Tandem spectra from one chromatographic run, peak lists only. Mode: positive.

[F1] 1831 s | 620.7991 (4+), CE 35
DOMINANT [50-100%]:
1978.7509
MAJOR [20-50%]:
1998.9552
MINOR [5-20%]:
608.0560, 612.2629, 1917.1288, 1931.6243, 1963.7678, 1973.3929, 1982.3591, 1984.0619, 1990.8601
TRACE [0-5%]:
535.7870, 688.3649, 778.7982, 1845.3752, 1863.7213, 1880.5350, 1899.9713, 1913.4734, 1926.0592, 1950.5945, 1964.4027, 1970.2572, 1972.5968, 1977.3435, 1987.4723, 1991.6376, 1992.9454, 1994.4110, 1995.3606, 1997.2108

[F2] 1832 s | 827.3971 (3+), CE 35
DOMINANT [50-100%]:
1984.3461, 1985.0344, 1997.0110
MAJOR [20-50%]:
1928.9060, 1939.3347, 1960.6989, 1967.2424, 1975.6619, 1976.3964, 1979.6925, 1982.7742, 1999.2189
MINOR [5-20%]:
815.9817, 1864.0785, 1868.7507, 1872.3866, 1885.4666, 1888.9247, 1904.9711, 1910.7360, 1920.4425, 1923.0408, 1925.7761, 1930.3265, 1947.3167, 1951.2253, 1958.2634, 1969.8505, 1974.3665, 1978.7692, 1980.7721, 1983.5399, 1986.1278, 1991.3302, 1994.3431, 1995.1394

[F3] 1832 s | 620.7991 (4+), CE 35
DOMINANT [50-100%]:
612.4472, 1902.4806, 1923.8939, 1953.9064, 1989.2780, 1999.5730
MAJOR [20-50%]:
1922.7581, 1967.3411, 1971.4974, 1972.7625, 1976.0940, 1985.6481
MINOR [5-20%]:
502.2708, 535.9250, 572.8848, 608.0010, 688.7239, 698.0236, 779.0922, 977.5779, 1907.4363, 1924.5886, 1949.7458, 1960.7429, 1962.7688, 1963.7284, 1965.8407, 1968.5295, 1974.5643, 1980.5709, 1982.3993, 1983.3876, 1984.8944, 1990.4767, 1993.6257, 1997.2435

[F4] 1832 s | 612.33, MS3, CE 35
DOMINANT [50-100%]:
514.8081, 517.5848, 524.1655, 535.8991, 599.7678
MAJOR [20-50%]:
474.0688, 486.4538, 487.3447, 503.2122, 568.9622
MINOR [5-20%]:
300.0618, 456.0768, 488.3721, 592.3994

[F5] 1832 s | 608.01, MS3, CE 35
DOMINANT [50-100%]:
596.9880, 599.2535
MAJOR [20-50%]:
274.7323, 503.3500, 527.5318, 546.7999, 550.2042, 581.9996, 585.2469
MINOR [5-20%]:
197.2625, 211.8883, 262.2435, 301.1180, 315.0371, 347.4000, 370.8889, 373.4044, 387.1443, 390.4609, 424.2871, 485.5840, 504.8329, 543.9188, 548.2106, 551.9954, 561.1033, 568.8687, 584.3039, 590.3118, 591.4905, 594.8926, 598.0080, 600.2050
TRACE [0-5%]:
246.2177, 562.1194, 595.6415

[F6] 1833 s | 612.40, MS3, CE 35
DOMINANT [50-100%]:
599.5198, 603.6602
MAJOR [20-50%]:
509.4485, 526.8370, 555.7532, 560.9938, 568.7928, 600.7037, 601.3123, 604.3893
MINOR [5-20%]:
212.0763, 226.3116, 239.9679, 245.3233, 482.3668, 488.6984, 496.1721, 501.5196, 521.8449, 550.8753, 567.4077, 591.4400, 592.0676, 594.4473, 597.4222
TRACE [0-5%]:
328.2467, 369.1063, 390.5524

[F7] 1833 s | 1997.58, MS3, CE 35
DOMINANT [50-100%]:
1943.9207, 1965.6873, 1971.8694, 1978.3230, 1986.0876
MAJOR [20-50%]:
1970.3330, 1983.0239, 1989.9978
MINOR [5-20%]:
1816.0288, 1866.7146, 1899.9031, 1903.2832, 1908.8960, 1910.3862, 1917.0007, 1922.1526, 1926.5774, 1928.0425, 1953.9856, 1954.6550, 1958.2009, 1966.5767, 1968.2983, 1969.0945, 1975.6260, 1981.1438, 1983.7793, 1984.6106, 1987.0520, 1988.1052, 1991.9033, 1992.8108, 1993.9001, 1995.9255
TRACE [0-5%]:
1977.0291, 1994.5698

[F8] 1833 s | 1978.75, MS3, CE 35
DOMINANT [50-100%]:
1957.5564, 1972.9121, 1973.8896
MAJOR [20-50%]:
1941.8811
MINOR [5-20%]:
1880.8232, 1889.0928, 1896.9805, 1912.9536, 1913.6726, 1914.2964, 1918.5435, 1924.3000, 1929.0452, 1930.6267, 1937.2175, 1940.9839, 1943.3877, 1944.2327, 1948.1257, 1948.7354, 1950.0930, 1956.2151, 1960.8445, 1961.8284, 1964.3784, 1975.1326
TRACE [0-5%]:
1841.5205, 1848.9497, 1856.0525, 1884.3120, 1904.0378, 1905.1484, 1910.1338, 1926.2458, 1931.4954, 1959.1753

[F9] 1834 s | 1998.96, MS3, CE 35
DOMINANT [50-100%]:
1984.9297
MAJOR [20-50%]:
1982.4402, 1990.8855
MINOR [5-20%]:
1864.3350, 1873.4978, 1897.2253, 1915.8276, 1922.3599, 1930.9604, 1945.0105, 1948.9797, 1952.6252, 1959.2009, 1974.7002, 1976.2795, 1983.2981, 1988.4143, 1994.0032, 1996.3784
TRACE [0-5%]:
1830.0562, 1861.3447, 1884.6296, 1901.4934, 1920.7068, 1925.6101, 1926.7791, 1937.8279, 1945.7083, 1948.1665, 1955.0027, 1963.7009, 1965.5903, 1970.1672, 1971.2773, 1973.5710, 1977.5002

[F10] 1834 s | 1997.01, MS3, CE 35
DOMINANT [50-100%]:
1921.7952, 1922.9854, 1975.9377
MAJOR [20-50%]:
1930.0491, 1944.2400, 1948.7383, 1958.3230, 1966.3284, 1968.7563, 1969.9441, 1979.7839, 1982.2737, 1990.6360, 1992.0454, 1995.1804
MINOR [5-20%]:
1852.6106, 1880.4009, 1905.4221, 1927.1296, 1933.1042, 1939.8557, 1952.3899, 1957.2263, 1959.8127, 1965.5527, 1968.1091, 1976.8738, 1980.6333, 1983.4485, 1985.8652, 1986.8943, 1988.6335, 1989.3723, 1993.8301
TRACE [0-5%]:
1707.3962, 1935.9482

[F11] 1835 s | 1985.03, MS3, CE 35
DOMINANT [50-100%]:
1852.4238, 1965.1653
MAJOR [20-50%]:
1915.3572, 1920.1616, 1921.9163, 1923.8645, 1932.3972, 1935.3508, 1950.4353, 1978.9792, 1981.6873, 1982.5117
MINOR [5-20%]:
1823.7124, 1842.8618, 1848.7917, 1865.9641, 1868.6113, 1905.8486, 1914.1641, 1917.6824, 1925.2417, 1930.6038, 1936.8369, 1940.2542, 1944.8220, 1947.3689, 1951.6060, 1952.5144, 1954.3967, 1966.3899, 1972.3582, 1973.3713, 1975.4529, 1976.8972
TRACE [0-5%]:
1916.9187, 1928.4036

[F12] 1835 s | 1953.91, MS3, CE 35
DOMINANT [50-100%]:
1866.7764, 1925.2568, 1930.6570, 1950.3411
MAJOR [20-50%]:
1817.5295, 1841.8765, 1854.8293, 1877.4912, 1935.9209
MINOR [5-20%]:
1789.1299, 1800.2759, 1806.3906, 1833.9724, 1856.0515, 1859.7146, 1875.6558, 1883.6831, 1887.7524, 1896.5742, 1897.9294, 1911.9802, 1923.6956, 1924.4504, 1926.0664, 1933.9338, 1942.7839, 1944.0759, 1945.3811, 1946.6243, 1948.1934
TRACE [0-5%]:
1861.3105, 1863.1667, 1872.6997, 1879.6313, 1908.9451, 1940.2463

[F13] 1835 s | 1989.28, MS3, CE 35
DOMINANT [50-100%]:
1971.8110
MAJOR [20-50%]:
1900.9500, 1951.3416, 1958.6750, 1973.2239
MINOR [5-20%]:
1890.9937, 1896.5757, 1929.5881, 1933.2090, 1960.9773, 1971.0635, 1975.0256, 1977.3604, 1980.0691, 1982.3655, 1987.2842
TRACE [0-5%]:
1753.5464, 1807.7268, 1845.9404, 1860.1965, 1863.4597, 1873.2070, 1920.0833, 1928.4583, 1931.2351, 1940.9724, 1947.4812, 1953.3904, 1965.7058, 1967.0779, 1967.9456, 1969.6006, 1986.1885

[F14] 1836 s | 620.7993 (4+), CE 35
DOMINANT [50-100%]:
612.3927, 1931.7416, 1966.2322, 1988.4480, 1997.3632, 1999.4452
MAJOR [20-50%]:
608.0370, 779.2219, 1887.0157, 1892.5530, 1943.9681, 1964.6588, 1970.6122, 1972.4117, 1974.5560, 1980.0793, 1982.0193, 1983.9387, 1993.3439, 1995.0719
MINOR [5-20%]:
536.1158, 1817.3258, 1856.6752, 1894.7401, 1920.7699, 1937.5750, 1948.2201, 1953.8131, 1954.7870, 1959.4778, 1961.4894, 1971.6984, 1973.3441, 1978.0735, 1989.5006, 1996.0807

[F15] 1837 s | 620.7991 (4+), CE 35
DOMINANT [50-100%]:
1979.1556, 1995.3195
MAJOR [20-50%]:
612.2293, 1911.7052, 1920.8259, 1946.4786, 1958.9850, 1974.8292, 1978.2780, 1999.2604
MINOR [5-20%]:
496.3690, 535.8559, 608.0317, 688.6195, 773.1437, 1888.7982, 1894.7195, 1903.2152, 1906.6146, 1923.3347, 1932.6964, 1936.4423, 1939.8663, 1953.6581, 1961.8058, 1963.2267, 1969.8397, 1983.9978, 1993.0452
TRACE [0-5%]:
740.8868, 876.5574, 1732.9791, 1921.8109, 1935.1042, 1979.8792, 1989.7933

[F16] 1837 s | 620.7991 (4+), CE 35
DOMINANT [50-100%]:
612.2990, 1936.9285, 1986.3352
MAJOR [20-50%]:
572.9247, 608.1395, 1825.0985, 1831.1049, 1882.5875, 1886.8917, 1909.3812, 1913.3969, 1929.1838, 1942.2277, 1949.1002, 1949.7380, 1962.4625, 1966.2380, 1970.6044, 1972.8123, 1974.7463, 1982.1599, 1984.9281, 1992.2108, 1993.4615, 1994.7802, 1998.2805, 1999.1779
MINOR [5-20%]:
778.6686, 779.4996, 1876.5035, 1915.8265, 1918.8483, 1977.9412, 1983.8292, 1989.2169, 1991.2277

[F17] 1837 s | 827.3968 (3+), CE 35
DOMINANT [50-100%]:
1896.7767, 1905.1135, 1908.7052, 1938.9965, 1985.0394, 1986.8724, 1990.8893, 1995.0774
MAJOR [20-50%]:
1928.2009, 1929.9384, 1943.6603, 1949.2191, 1957.5071, 1964.5817, 1968.5608, 1974.6373, 1996.1433
MINOR [5-20%]:
1818.7909, 1907.2980, 1911.5818, 1919.3121, 1927.4279, 1936.0602, 1941.1423, 1944.4943, 1949.9125, 1951.0822, 1953.1344, 1954.4999, 1962.3190, 1963.9218, 1971.5834, 1982.0159, 1986.0675, 1992.3601, 1998.9236

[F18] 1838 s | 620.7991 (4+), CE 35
DOMINANT [50-100%]:
1984.9802, 1990.5802
MAJOR [20-50%]:
612.4572, 1881.1898, 1914.7849, 1946.7867, 1965.9269, 1998.1215
MINOR [5-20%]:
535.6568, 536.4526, 567.7200, 574.5842, 607.6224, 608.3753, 1832.4208, 1869.4329, 1922.3055, 1930.3500, 1940.7701, 1945.6312, 1958.0856, 1959.7213, 1963.6503, 1971.5480, 1974.7233, 1978.7581, 1986.2919, 1995.7738
TRACE [0-5%]:
573.0467, 1919.9984, 1931.4833, 1933.1605, 1934.7908, 1953.7151, 1994.3380, 1996.9935

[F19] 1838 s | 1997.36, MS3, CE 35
DOMINANT [50-100%]:
1948.6150, 1970.2583
MAJOR [20-50%]:
1915.1833, 1951.3308, 1975.5051, 1978.3206, 1979.4084, 1988.4080
MINOR [5-20%]:
1894.6133, 1898.2314, 1910.7083, 1921.1707, 1933.5918, 1949.6987, 1952.8323, 1955.4224, 1959.4558, 1963.0759, 1965.4666, 1966.5081, 1972.4832, 1974.4026, 1980.9990, 1983.3569, 1986.7498, 1987.7532, 1989.5339, 1994.2625
TRACE [0-5%]:
1851.7700, 1855.0405, 1925.7373, 1926.3804, 1936.0159, 1957.1536, 1973.5471, 1993.6157

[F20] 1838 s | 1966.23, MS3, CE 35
DOMINANT [50-100%]:
1958.6707
MAJOR [20-50%]:
1905.5852, 1950.7512
MINOR [5-20%]:
1735.3042, 1764.3623, 1881.4014, 1898.4983, 1908.6125, 1925.6702, 1931.7002, 1948.9941, 1951.7737, 1962.3796
TRACE [0-5%]:
1833.8501, 1845.0889, 1862.3726, 1887.0901, 1894.2896, 1897.2791, 1903.7209, 1914.4856, 1927.0754, 1928.5073, 1939.0850, 1942.4429, 1943.2002, 1946.3630, 1953.4702

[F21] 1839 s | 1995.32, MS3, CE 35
DOMINANT [50-100%]:
1923.5906, 1930.2419, 1943.1331, 1945.5352, 1946.1965, 1948.8081, 1951.6072, 1968.5955, 1971.7395, 1983.2781, 1987.6731, 1990.0134
MAJOR [20-50%]:
1832.2239, 1883.4790, 1894.3611, 1895.0984, 1915.0339, 1918.7163, 1920.6304, 1926.2385, 1933.6326, 1938.1465, 1941.7537, 1953.2246, 1957.1238, 1963.8445, 1965.1892, 1966.6809, 1967.8635, 1976.6069, 1979.0317, 1980.7324, 1982.1643, 1986.5881
MINOR [5-20%]:
1736.5369, 1974.0383

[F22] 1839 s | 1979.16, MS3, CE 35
DOMINANT [50-100%]:
1881.5447, 1889.8320, 1940.8694, 1944.8127, 1965.8533, 1970.7439
MAJOR [20-50%]:
1888.2219, 1942.9680, 1966.6707, 1967.8064, 1972.0850, 1973.4944, 1975.3752
MINOR [5-20%]:
1843.0769, 1856.2449, 1879.0669, 1902.0190, 1904.6726, 1906.3274, 1909.7888, 1917.7410, 1918.8164, 1919.5454, 1922.2146, 1935.5137, 1938.5774, 1941.7810, 1944.0833, 1947.9714, 1951.4143, 1954.0754, 1956.9749, 1959.1753, 1960.7568, 1964.6584, 1976.4011

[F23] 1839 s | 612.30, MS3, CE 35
DOMINANT [50-100%]:
522.3734, 600.9288, 603.5367
MAJOR [20-50%]:
365.3575, 525.0643, 582.4741, 604.2722, 607.3685
MINOR [5-20%]:
591.5074

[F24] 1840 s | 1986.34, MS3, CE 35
DOMINANT [50-100%]:
1963.1025, 1974.2522
MAJOR [20-50%]:
1907.1648, 1918.9138, 1921.3696, 1931.2341, 1941.8521, 1955.4692, 1958.8108, 1959.9861, 1969.3687
MINOR [5-20%]:
1867.0742, 1874.6421, 1906.2864, 1917.1042, 1925.3357, 1933.4062, 1938.7673, 1939.9668, 1962.1589, 1964.2920, 1966.1816, 1981.8860, 1984.2695
TRACE [0-5%]:
1623.2402, 1730.8181, 1848.6946, 1888.3059, 1890.5120, 1924.1624, 1930.1213, 1952.4001, 1957.5320, 1967.4460, 1968.4656, 1980.6282

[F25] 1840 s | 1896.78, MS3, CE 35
DOMINANT [50-100%]:
1777.7217, 1811.5430, 1861.2091, 1867.3354, 1879.3752
MAJOR [20-50%]:
1805.3470, 1808.8359, 1845.2823, 1868.0736, 1877.8912
MINOR [5-20%]:
1699.0420, 1718.7858, 1719.9800, 1726.5082, 1729.4679, 1738.2085, 1766.3187, 1772.2094, 1784.1443, 1785.1439, 1800.1604, 1842.3962, 1843.4851, 1850.5704, 1859.6875, 1865.4248, 1866.4777, 1871.4799, 1872.4192, 1881.4000, 1883.6379, 1889.9109
TRACE [0-5%]:
1646.3456, 1841.6497, 1846.0784, 1851.6737

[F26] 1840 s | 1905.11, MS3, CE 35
DOMINANT [50-100%]:
1897.8197
MAJOR [20-50%]:
1862.3127, 1883.8099, 1899.2792, 1901.3816
MINOR [5-20%]:
1656.4420, 1765.5453, 1792.8127, 1796.1099, 1801.1808, 1808.3175, 1811.0070, 1825.9210, 1837.9246, 1841.7708, 1844.9059, 1845.8739, 1848.7477, 1855.8357, 1866.4756, 1869.0380, 1873.2789, 1874.0059, 1877.5533, 1878.2781, 1881.7756, 1885.2650, 1896.4093, 1902.8851, 1903.5973
TRACE [0-5%]:
1747.5551, 1776.7897, 1782.9861, 1828.6019, 1864.5956, 1868.3809

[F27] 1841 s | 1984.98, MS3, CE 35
DOMINANT [50-100%]:
1898.3232, 1952.6365, 1973.5249
MAJOR [20-50%]:
1906.1213, 1944.5125, 1964.1003, 1978.4189
MINOR [5-20%]:
1854.1768, 1864.3936, 1889.5867, 1910.5007, 1921.3354, 1937.7300, 1938.6877, 1947.5730, 1953.9456, 1963.2979, 1966.3845, 1970.5588, 1972.3860, 1979.7029, 1982.2764, 1982.8901
TRACE [0-5%]:
1805.0884, 1805.7795, 1826.9751, 1829.1772, 1865.4736, 1907.7986, 1924.4810, 1926.9595, 1933.3914, 1943.4697, 1956.4390, 1976.8909, 1980.4587

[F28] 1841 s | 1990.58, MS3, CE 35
DOMINANT [50-100%]:
1915.5505, 1953.1682, 1959.0845, 1976.9314
MAJOR [20-50%]:
1922.3796, 1926.5156, 1972.4280, 1973.4033, 1980.8962, 1984.4412
MINOR [5-20%]:
1786.0781, 1857.7954, 1889.4109, 1893.9243, 1900.7512, 1903.7200, 1909.7195, 1913.7017, 1916.9700, 1925.8962, 1928.8521, 1929.7148, 1943.8728, 1945.6177, 1949.5012, 1950.4016, 1956.4255, 1962.1785, 1964.1960, 1966.3469, 1967.5974, 1977.8809, 1979.5273, 1982.6287, 1983.6992, 1986.6455

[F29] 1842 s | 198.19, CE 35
DOMINANT [50-100%]:
82.9743, 94.8562, 107.0153, 157.0033
MAJOR [20-50%]:
68.9301, 71.0611, 85.9119, 92.8889, 100.0700, 111.0767, 120.9976, 124.1087, 125.0581, 128.0740, 135.1369, 139.1759, 163.1433, 179.9493
MINOR [5-20%]:
71.9795, 76.9675, 78.9448, 84.9225, 109.0965, 112.1242, 138.1302, 152.1858

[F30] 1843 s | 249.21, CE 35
DOMINANT [50-100%]:
172.9755
MAJOR [20-50%]:
114.9511, 231.0612
MINOR [5-20%]:
174.8620
TRACE [0-5%]:
114.1422, 117.0853, 191.0962, 208.7807, 221.1139

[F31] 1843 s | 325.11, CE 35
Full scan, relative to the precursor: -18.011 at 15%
DOMINANT [50-100%]:
268.1681, 269.2811
MINOR [5-20%]:
307.3571
TRACE [0-5%]:
109.1095, 163.0086, 201.2224, 212.2263, 230.1263, 288.7869, 305.2985

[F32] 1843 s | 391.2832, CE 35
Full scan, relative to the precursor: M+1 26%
DOMINANT [50-100%]:
149.0095, 149.9847, 166.9445, 260.9110, 279.7480, 334.9337
MAJOR [20-50%]:
259.1572, 260.0012, 272.2857, 299.7812, 350.9467, 374.1906
MINOR [5-20%]:
323.1474, 341.9575, 375.1229

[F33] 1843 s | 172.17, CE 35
DOMINANT [50-100%]:
154.0182
MAJOR [20-50%]:
148.8306
MINOR [5-20%]:
112.8912, 125.8340, 154.8810

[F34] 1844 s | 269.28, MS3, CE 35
DOMINANT [50-100%]:
211.9181, 213.0901
MINOR [5-20%]:
253.0716
TRACE [0-5%]:
150.1585, 167.1188, 184.2093, 199.0449

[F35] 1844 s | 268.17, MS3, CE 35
DOMINANT [50-100%]:
212.1370
MINOR [5-20%]:
252.2182
TRACE [0-5%]:
121.2812, 224.0584

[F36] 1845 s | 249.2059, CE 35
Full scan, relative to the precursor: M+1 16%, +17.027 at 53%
DOMINANT [50-100%]:
172.9541
MAJOR [20-50%]:
230.8588
MINOR [5-20%]:
188.7976, 190.8181
TRACE [0-5%]:
174.8851, 204.9564, 238.7984

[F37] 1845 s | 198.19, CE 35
DOMINANT [50-100%]:
82.8907, 96.9590, 114.0056, 134.9597
MAJOR [20-50%]:
66.9273, 68.9676, 92.9409, 94.9445, 106.9895, 120.8946, 162.8475, 180.1284
MINOR [5-20%]:
72.0482, 100.0451, 109.1362, 128.1217, 137.0364, 140.8949, 153.8807, 156.9674, 169.8109, 181.0447

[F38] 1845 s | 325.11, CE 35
DOMINANT [50-100%]:
269.2570
MAJOR [20-50%]:
268.2905
MINOR [5-20%]:
201.1873, 212.1949, 270.8260, 288.8955, 307.2194, 318.8273
TRACE [0-5%]:
170.8966, 257.9956, 296.9094

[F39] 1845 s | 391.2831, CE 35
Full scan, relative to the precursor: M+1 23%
DOMINANT [50-100%]:
149.0995, 149.9923, 167.0461, 280.0784
MAJOR [20-50%]:
119.0544, 279.2637, 283.8201, 341.3767, 367.0401, 374.0246
MINOR [5-20%]:
167.7892, 232.9557, 259.2861, 331.8922, 360.7127

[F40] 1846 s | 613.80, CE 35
DOMINANT [50-100%]:
343.7960, 451.4763, 505.2498, 529.9681, 550.1231
MAJOR [20-50%]:
354.9542, 466.6938, 483.4604, 484.9944, 502.5453, 517.9639, 553.9521, 577.0886, 595.4235
MINOR [5-20%]:
453.1561

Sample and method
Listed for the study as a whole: food metagenome, blank sample
Instrument: LTQ-FT (Thermo Fisher Scientific)
Sample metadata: organism: food metagenome; food: Liquid milk
Data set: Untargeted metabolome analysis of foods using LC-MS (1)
